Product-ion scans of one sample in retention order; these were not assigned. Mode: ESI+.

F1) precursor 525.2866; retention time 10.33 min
>30% | 525.285
5-30% | 95.089, 109.096, 115.077, 119.090, 150.053, 173.100, 180.113, 184.891, 189.014, 190.900, 194.081, 206.940, 218.992, 221.195, 233.121, 254.098, 254.130, 274.064, 283.834, 289.113, 320.297, 325.214, 325.935, 353.204, 357.164, 359.214, 367.143, 387.247, 401.083, 454.988, 455.327, 460.423, 475.203, 481.185, 517.581

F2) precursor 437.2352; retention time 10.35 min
>30% | 437.235
5-30% | 87.043, 101.057, 107.965, 109.100, 130.987, 133.107, 134.111, 134.916, 145.019, 165.169, 170.056, 172.099, 174.996, 184.891, 186.112, 191.025, 199.075, 202.121, 209.084, 221.153, 233.792, 267.064, 268.116, 280.079, 302.144, 304.124, 328.167, 350.192, 365.260, 371.160, 371.247, 371.658, 380.168, 390.304, 435.219

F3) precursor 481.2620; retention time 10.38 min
>30% | 481.259
5-30% | 101.063, 120.989, 128.060, 135.124, 158.079, 159.113, 172.096, 187.111, 197.131, 228.120, 245.148, 254.098, 265.206, 270.133, 271.176, 275.280, 285.179, 304.828, 309.164, 313.137, 316.983, 317.149, 317.351, 331.113, 341.123, 345.163, 368.389, 390.194, 401.218, 413.276, 461.430, 478.181, 478.294, 478.329, 479.248

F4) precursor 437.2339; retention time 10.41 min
>30% | 437.237
5-30% | 80.946, 97.067, 99.852, 137.137, 147.115, 155.141, 158.087, 158.962, 168.002, 172.095, 178.047, 184.019, 186.109, 187.114, 203.021, 204.056, 208.100, 208.927, 213.105, 217.049, 261.111, 268.110, 273.055, 295.776, 303.122, 324.118, 327.146, 335.147, 345.233, 357.190, 365.218, 392.211, 394.004, 400.255, 423.412

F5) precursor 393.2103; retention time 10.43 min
>30% | 391.282, 393.210
5-30% | 80.953, 90.977, 107.092, 109.109, 111.083, 113.062, 121.105, 123.122, 134.098, 137.058, 144.085, 147.112, 149.019, 156.019, 158.084, 159.118, 172.095, 183.876, 194.112, 206.206, 211.143, 224.146, 226.037, 226.073, 233.127, 240.076, 242.250, 245.192, 285.058, 287.183, 301.216, 323.263, 391.195, 391.239

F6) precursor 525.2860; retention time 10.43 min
>30% | 525.284
5-30% | 87.046, 160.115, 171.139, 175.963, 189.063, 190.901, 195.015, 201.862, 207.175, 216.920, 226.957, 240.086, 250.999, 252.873, 252.962, 279.165, 291.195, 311.033, 313.168, 315.321, 341.219, 343.223, 349.174, 352.099, 359.214, 388.276, 439.835, 440.323, 479.277, 481.320, 489.057, 507.259, 522.598, 523.323, 523.414

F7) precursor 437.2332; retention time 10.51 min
>30% | 437.235
5-30% | 76.928, 101.059, 109.067, 111.115, 127.115, 130.090, 159.088, 167.992, 172.096, 177.008, 184.882, 184.982, 186.111, 188.064, 206.983, 208.091, 221.000, 267.067, 268.109, 269.106, 273.068, 284.122, 286.082, 287.072, 291.267, 306.235, 309.220, 334.132, 352.233, 371.210, 371.268, 373.250, 389.297, 420.382, 434.328

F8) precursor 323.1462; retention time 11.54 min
>30% | 278.026, 308.032, 323.146
5-30% | 86.101, 92.027, 102.067, 116.967, 120.987, 141.161, 160.004, 160.110, 166.968, 169.019, 171.080, 172.098, 173.097, 184.977, 210.878, 215.033, 215.887, 218.860, 225.180, 227.983, 229.999, 245.995, 249.007, 251.124, 254.100, 255.062, 256.111, 260.011, 260.998, 261.887, 262.172, 290.025, 309.033

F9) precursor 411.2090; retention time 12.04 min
>30% | 148.983, 343.223
5-30% | 122.098, 155.005, 156.061, 158.083, 169.979, 172.098, 175.042, 175.992, 177.047, 178.998, 209.160, 217.087, 228.139, 240.265, 245.005, 245.089, 245.111, 255.114, 270.013, 273.136, 299.195, 303.882, 319.167, 329.087, 338.237, 341.203, 343.263, 345.166, 345.239, 346.239, 347.221, 368.242, 369.203, 409.146

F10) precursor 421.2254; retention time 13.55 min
>30% | 148.982
5-30% | 50.991, 79.055, 90.977, 120.992, 142.940, 146.872, 149.998, 150.032, 156.094, 158.963, 162.998, 175.045, 203.107, 211.033, 216.971, 217.081, 218.082, 226.948, 232.982, 243.137, 252.875, 271.783, 287.122, 287.168, 293.103, 324.231, 353.049, 353.174, 355.230, 361.310, 375.260, 378.239, 419.269, 421.220, 421.230

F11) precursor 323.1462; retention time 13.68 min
>30% | 172.096, 251.124, 260.009, 290.024, 308.031, 323.145
5-30% | 87.044, 90.975, 98.106, 102.059, 115.962, 116.972, 133.057, 142.003, 157.116, 175.128, 179.109, 185.981, 186.113, 199.904, 201.015, 203.118, 216.008, 220.870, 227.985, 228.895, 230.864, 233.900, 243.883, 245.996, 251.927, 254.097, 260.997, 261.896, 278.023, 308.085

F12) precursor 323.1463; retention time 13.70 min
>30% | 172.097, 227.986, 251.124, 260.013, 278.022, 308.033, 323.145
5-30% | 87.044, 90.979, 101.062, 115.963, 134.953, 140.048, 145.108, 158.081, 182.090, 184.976, 185.026, 186.226, 192.876, 195.085, 210.873, 215.885, 217.084, 228.895, 233.045, 233.897, 238.886, 240.086, 243.894, 245.990, 254.104, 261.905, 264.239, 290.021, 309.030

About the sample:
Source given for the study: environmental samples
Acquired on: maXis
Study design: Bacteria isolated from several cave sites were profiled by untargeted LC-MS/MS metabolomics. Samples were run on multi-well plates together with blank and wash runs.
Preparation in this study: C18 reversed-phase UHPLC on a Bruker maXis Impact, positive polarity LC-MS/MS.
Material: bacterial isolate
Setting: cave
Data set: Cave Bacteria Metabolic Profiling
Tags: Cave Bacteria
